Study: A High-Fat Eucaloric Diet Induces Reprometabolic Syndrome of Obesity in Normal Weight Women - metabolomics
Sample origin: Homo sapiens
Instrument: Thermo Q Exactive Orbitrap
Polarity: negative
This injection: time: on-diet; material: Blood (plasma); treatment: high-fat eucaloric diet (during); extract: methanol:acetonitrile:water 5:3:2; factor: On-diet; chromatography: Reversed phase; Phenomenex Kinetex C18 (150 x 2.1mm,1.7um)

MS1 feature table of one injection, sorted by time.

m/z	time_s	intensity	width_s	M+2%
195.139	113	9.2e4	3	-
369.029	113	8.8e4	3	-
382.049	113	8.8e4	4	-
169.086	113	8.5e4	17	-
397.076	113	8.3e4	3	-
268.072	113	7.7e4	2	-
323.078	113	7.5e4	4	-
203.055	113	7.1e4	3	-
74.989	113	6.7e4	8	-
263.056	113	6.6e4	5	-
127.075	113	5.9e4	22	-
78.966	113	4.8e4	2	-
281.089	113	4.1e5	4	-
115.039	113	3.0e5	21	-
101.059	113	2.7e5	25	-
76.967	113	2.5e5	4	-
381.103	113	2.2e5	3	-
357.014	113	2.2e5	4	-
87.044	113	2.2e5	24	-
99.924	113	1.9e5	14	-
74.775	113	1.6e5	4	-
91.002	113	1.5e5	18	-
71.271	113	1.5e5	4	-
243.078	113	1.3e5	4	-
219.041	113	1.2e5	2	-
223.046	113	1.2e5	3	-
282.084	113	1.0e5	4	-
347.047	113	9.6e4	5	-
142.050	113	9.2e4	9	-
397.022	113	8.3e4	4	-
65.141	113	7.5e4	3	-
269.069	113	7.2e4	4	-
66.643	113	7.0e4	3	-
79.956	113	6.9e4	2	-
794.432	113	6.9e4	3	-
249.116	113	6.8e4	4	-
164.082	113	6.5e4	9	-
99.044	113	6.1e4	18	-
137.023	113	6.1e4	10	-
489.147	113	5.3e4	3	-
